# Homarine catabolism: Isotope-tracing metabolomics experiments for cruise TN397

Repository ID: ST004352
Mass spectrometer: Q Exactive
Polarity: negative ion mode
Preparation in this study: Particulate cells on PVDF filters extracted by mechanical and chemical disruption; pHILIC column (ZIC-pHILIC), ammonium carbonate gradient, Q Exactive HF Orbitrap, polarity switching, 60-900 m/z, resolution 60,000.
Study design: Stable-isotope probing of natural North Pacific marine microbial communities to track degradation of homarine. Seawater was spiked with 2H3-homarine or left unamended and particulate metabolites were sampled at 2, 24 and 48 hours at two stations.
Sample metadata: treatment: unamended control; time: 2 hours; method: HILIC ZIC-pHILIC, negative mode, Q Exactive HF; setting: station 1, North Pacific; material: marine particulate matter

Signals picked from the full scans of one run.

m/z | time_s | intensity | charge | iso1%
169.051 | 995 | 9.2e4 | - | -
148.062 | 995 | 8.5e4 | - | -
80.024 | 995 | 7.0e4 | - | -
123.030 | 995 | 6.7e4 | - | -
229.084 | 995 | 6.3e4 | - | -
118.004 | 995 | 6.2e4 | - | -
177.041 | 995 | 5.5e4 | - | -
168.077 | 995 | 5.2e4 | - | -
226.073 | 995 | 5.1e4 | - | -
83.993 | 995 | 4.8e4 | - | -
213.088 | 995 | 4.8e4 | - | -
203.057 | 995 | 4.7e4 | - | -
182.047 | 995 | 4.4e4 | - | -
207.953 | 995 | 4.0e4 | - | -
61.017 | 996 | 3.2e5 | - | -
150.959 | 996 | 4.4e4 | - | -
164.065 | 997 | 4.7e4 | - | -
174.078 | 998 | 9.9e4 | - | -
112.985 | 998 | 4.6e4 | - | -
134.072 | 998 | 2.1e5 | - | -
176.057 | 998 | 8.9e4 | - | -
85.003 | 998 | 5.8e4 | - | -
176.082 | 998 | 5.3e4 | - | -
152.082 | 998 | 4.9e4 | - | -
226.914 | 998 | 4.7e4 | - | -
217.073 | 998 | 4.5e4 | - | -
182.057 | 998 | 4.2e4 | - | -
218.105 | 998 | 4.0e4 | - | -
118.926 | 998 | 3.9e4 | - | -
176.046 | 1000 | 6.1e4 | - | -
167.057 | 1000 | 4.4e4 | - | -
168.041 | 1000 | 4.4e4 | - | -
160.070 | 1000 | 4.2e4 | - | -
215.094 | 1000 | 3.9e4 | - | -
96.044 | 1001 | 5.5e4 | - | -
93.000 | 1001 | 4.2e4 | - | -
99.008 | 1001 | 4.1e4 | - | -
126.019 | 1001 | 3.9e4 | - | -
213.089 | 1002 | 6.1e4 | - | -
239.105 | 1002 | 5.9e4 | - | -
243.100 | 1002 | 5.7e4 | - | -
165.041 | 1002 | 5.3e4 | - | -
147.056 | 1002 | 5.3e4 | - | -
178.073 | 1002 | 4.9e4 | - | -
61.027 | 1005 | 1.0e5 | - | -
180.077 | 1005 | 5.5e4 | - | -
61.043 | 1005 | 4.4e4 | - | -
133.040 | 1006 | 1.7e5 | - | -
211.074 | 1006 | 7.0e4 | - | -
123.038 | 1006 | 5.3e4 | - | -
76.990 | 1007 | 3.6e5 | - | -
93.019 | 1007 | 5.3e4 | - | -
214.081 | 1008 | 8.6e4 | - | -
93.028 | 1010 | 7.0e4 | - | -
112.051 | 1010 | 4.0e4 | - | -
97.040 | 1010 | 4.2e5 | - | -
69.008 | 1010 | 3.7e5 | - | -
76.003 | 1010 | 2.5e5 | - | -
135.030 | 1010 | 1.4e5 | - | -
94.004 | 1010 | 1.3e5 | - | -
183.067 | 1010 | 1.1e5 | - | -
66.017 | 1010 | 9.2e4 | - | -
172.051 | 1010 | 7.9e4 | - | -
230.105 | 1010 | 7.7e4 | - | -
162.030 | 1010 | 7.5e4 | - | -
177.041 | 1010 | 7.2e4 | - | -
207.088 | 1010 | 6.5e4 | - | -
96.019 | 1010 | 6.0e4 | - | -
118.004 | 1010 | 5.8e4 | - | -
197.083 | 1010 | 4.9e4 | - | -
194.930 | 1010 | 4.7e4 | - | -
89.980 | 1010 | 4.7e4 | - | -
124.054 | 1010 | 4.4e4 | - | -
126.066 | 1010 | 4.3e4 | - | -
61.004 | 1011 | 7.5e4 | - | -
132.019 | 1011 | 6.2e4 | - | -
149.035 | 1011 | 6.1e4 | - | -
135.038 | 1011 | 4.2e4 | - | -
112.985 | 1011 | 3.8e4 | - | -
210.059 | 1012 | 1.3e5 | - | -
180.077 | 1012 | 6.0e4 | - | -
99.925 | 1012 | 5.3e4 | - | -
149.962 | 1012 | 5.0e4 | - | -
112.003 | 1012 | 4.0e4 | - | -
61.115 | 1013 | 2.3e5 | - | -
117.045 | 1013 | 8.8e4 | - | -
61.037 | 1013 | 7.0e4 | - | -
89.013 | 1014 | 2.8e5 | - | -
158.047 | 1014 | 1.4e5 | - | -
156.056 | 1014 | 1.0e5 | - | -
119.043 | 1014 | 7.7e4 | - | -
237.089 | 1014 | 6.6e4 | - | -
255.100 | 1014 | 6.0e4 | - | -
185.046 | 1014 | 5.8e4 | - | -
170.047 | 1014 | 5.7e4 | - | -
203.057 | 1014 | 5.3e4 | - | -
127.014 | 1014 | 4.9e4 | - | -
158.055 | 1014 | 4.6e4 | - | -
192.078 | 1014 | 4.5e4 | - | -
61.004 | 1015 | 1.0e5 | - | -
